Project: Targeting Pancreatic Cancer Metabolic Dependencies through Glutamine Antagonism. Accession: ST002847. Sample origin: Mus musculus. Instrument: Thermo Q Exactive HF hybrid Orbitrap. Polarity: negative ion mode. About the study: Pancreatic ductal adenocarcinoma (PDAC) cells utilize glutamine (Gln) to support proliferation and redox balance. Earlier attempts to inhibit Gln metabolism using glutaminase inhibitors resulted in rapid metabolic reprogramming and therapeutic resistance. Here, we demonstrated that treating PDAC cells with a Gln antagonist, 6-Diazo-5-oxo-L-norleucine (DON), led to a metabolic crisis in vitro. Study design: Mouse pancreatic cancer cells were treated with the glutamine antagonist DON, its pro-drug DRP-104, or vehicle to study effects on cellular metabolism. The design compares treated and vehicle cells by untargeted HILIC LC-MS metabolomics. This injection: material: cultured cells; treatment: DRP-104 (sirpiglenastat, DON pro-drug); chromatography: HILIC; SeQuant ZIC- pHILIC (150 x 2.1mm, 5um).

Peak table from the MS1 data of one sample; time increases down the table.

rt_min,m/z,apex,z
14.21,356.998,4.4e5,1
14.25,425.080,5.0e5,1
14.27,429.086,2.4e5,1
14.36,96.986,2.7e5,-
14.36,262.962,2.4e5,-
14.42,254.913,1.8e6,-
14.42,236.902,1.4e6,-
14.42,314.880,6.7e5,-
14.42,216.928,2.4e5,-
14.47,139.006,4.3e5,-
14.49,174.946,1.8e6,-
14.51,234.913,7.4e5,-
14.58,184.985,3.4e6,1
14.63,226.941,5.5e5,1
14.63,252.924,2.6e5,-
14.75,271.057,1.4e6,1
14.75,289.067,1.3e6,1
14.75,128.009,4.0e5,-
14.75,132.867,2.1e5,-
14.77,125.899,4.9e5,-
14.84,306.076,8.0e5,1
14.86,611.144,1.8e6,1
14.86,305.068,6.0e5,-
14.92,275.088,4.6e5,1
15.10,261.072,1.2e6,1
15.10,229.046,9.2e5,1
15.10,226.941,6.1e5,-
15.10,244.952,5.9e5,-
15.12,247.057,1.0e6,1
15.12,334.957,2.4e5,1
15.14,166.974,2.8e6,1
15.14,88.987,1.7e6,-
15.14,288.949,2.4e5,-
15.23,176.925,5.6e5,-
15.25,264.942,1.2e6,1
15.27,370.968,2.3e5,1
15.30,194.877,2.5e5,-
15.32,96.976,1.4e6,-
15.32,194.975,3.2e5,-
15.34,96.976,1.6e6,-
15.39,216.909,2.5e6,-
15.39,195.926,2.3e5,-
15.39,79.956,2.1e5,-
15.41,96.959,7.9e7,1
15.41,194.927,2.7e7,1
15.43,97.958,4.6e5,-
15.45,336.858,3.7e5,-
15.45,176.916,2.3e5,-
15.45,79.956,2.2e5,-
15.47,96.976,9.1e5,-
15.51,96.976,1.6e6,-
15.51,96.942,1.3e6,-
15.51,194.879,2.9e5,-
15.53,118.941,2.7e5,-
15.56,290.967,3.1e5,1
15.56,138.969,2.5e5,-
15.58,174.936,3.0e6,-
15.58,129.018,5.0e5,1
15.58,85.028,2.4e5,-
15.60,173.008,8.5e5,-
15.62,96.942,4.3e5,-
15.64,96.942,4.5e5,-
15.64,252.914,3.3e5,-
15.68,96.977,3.0e5,-
15.73,96.976,2.8e5,-
15.77,125.899,3.8e5,-
15.77,254.913,3.2e5,-
15.77,170.996,2.5e5,-
15.80,184.985,3.0e5,1
15.82,176.935,2.2e5,-
15.87,96.968,2.3e6,-
15.89,472.975,2.5e5,-
16.06,191.019,1.1e7,1
16.06,111.008,1.4e6,-
16.09,174.946,1.4e6,-
16.15,191.067,2.1e5,1
16.28,234.913,8.0e5,-
16.33,312.890,2.2e5,-
16.46,306.076,7.6e5,-
16.46,252.924,3.1e5,-
16.55,154.946,2.3e5,-
16.68,404.094,2.4e5,1
16.75,386.033,1.7e6,1
16.75,338.988,3.2e5,-
16.75,114.935,2.0e5,-
16.77,376.099,2.4e5,1
16.79,579.027,3.3e6,1
16.94,139.006,3.6e5,-
16.94,362.083,2.7e5,1
16.94,204.033,2.2e5,-
17.26,328.046,2.5e5,1
17.76,114.935,2.0e5,-
17.85,131.081,2.0e5,-
18.57,116.927,1.5e6,-
18.57,194.905,1.3e6,-
18.61,114.935,2.0e5,-
18.77,128.009,2.1e6,-
19.33,145.097,1.2e6,1
19.33,153.111,8.5e5,-
19.59,112.936,8.4e5,-
20.26,173.103,1.1e6,1
20.26,131.081,2.2e5,1
20.28,138.092,3.1e5,-
20.30,183.112,1.7e6,-
22.40,94.979,4.5e6,-
22.40,173.957,2.7e5,-
22.42,172.957,3.2e6,-
22.42,154.946,1.4e6,-
22.42,232.924,4.0e5,-
22.42,78.958,3.2e5,-
22.44,76.969,1.0e6,-
22.49,95.979,2.2e5,-
23.62,166.053,1.5e6,-
24.39,94.991,3.0e5,-
24.39,93.000,2.0e5,-
24.41,125.899,2.6e5,-
24.44,107.933,3.4e5,-
24.46,105.935,8.1e5,-
24.46,74.990,3.0e5,-
24.48,162.996,3.4e5,-
24.60,121.923,4.2e5,-
24.64,228.993,2.0e6,-
24.64,122.991,1.0e6,-
24.64,78.041,4.7e5,-
24.67,78.030,4.4e5,-
24.67,121.897,3.0e5,-
24.69,121.943,4.8e5,-
24.73,400.721,1.1e6,-
24.73,122.941,1.0e6,-
24.73,294.810,7.9e5,-
24.73,268.843,7.6e5,-
24.73,121.921,7.5e5,-
24.73,269.002,7.1e5,-
24.73,121.899,6.0e5,-
24.73,78.018,5.2e5,-
24.73,367.752,4.6e5,-
24.73,347.766,4.3e5,-
24.73,78.042,3.9e5,-
24.73,440.690,3.8e5,3
24.73,100.966,3.0e5,-
24.76,162.959,1.5e8,1
24.76,228.931,1.2e8,1
24.76,400.867,9.3e7,1
24.76,334.896,8.2e7,1
24.76,294.903,5.6e7,1
24.76,268.924,5.1e7,1
24.76,122.966,4.7e7,-
24.76,188.938,3.9e7,1
24.76,367.881,3.7e7,-
24.76,347.885,3.2e7,1
24.76,440.860,3.2e7,1
24.76,100.984,1.4e7,-
24.76,506.831,1.4e7,-
24.76,612.795,1.0e7,1
24.76,140.977,8.1e6,-
24.76,166.956,7.0e6,-
24.76,206.949,5.4e6,-
24.76,312.913,3.2e6,-
24.76,314.899,3.0e6,-
24.76,184.967,2.1e6,-
24.76,368.382,2.1e6,1
24.76,401.368,1.8e6,-
24.76,387.877,8.6e5,-
24.76,145.982,7.7e5,-
24.76,121.944,5.5e5,-
24.76,354.891,5.1e5,-
24.76,246.941,4.5e5,-
24.76,78.030,4.1e5,-
24.76,484.848,3.5e5,-
24.76,78.020,2.8e5,-
24.76,454.351,2.8e5,-
24.76,580.310,2.7e5,2
24.76,508.834,2.7e5,-
24.76,121.928,2.4e5,-
24.76,758.750,2.3e5,-
24.79,546.823,6.9e6,1
24.79,162.997,3.0e6,-
24.79,559.812,2.3e6,1
24.79,348.386,2.0e6,2
24.79,228.870,1.7e6,-
24.79,579.808,1.5e6,1
24.79,144.974,1.4e6,-
24.79,665.776,1.2e6,1
24.79,685.771,1.0e6,1
24.79,526.826,9.2e5,-
24.79,121.920,7.5e5,-
24.79,121.942,5.5e5,-
24.79,121.897,4.9e5,-
24.79,78.040,4.7e5,-
24.79,78.028,4.4e5,-
24.79,335.397,4.3e5,-
24.79,78.017,4.0e5,-
24.79,771.739,3.2e5,-
24.79,78.038,2.4e5,-
24.79,315.400,2.4e5,-
24.79,791.736,2.2e5,-
24.79,121.917,2.1e5,-
24.79,586.815,2.0e5,-
24.83,228.995,2.0e6,-
24.83,718.757,1.3e6,-
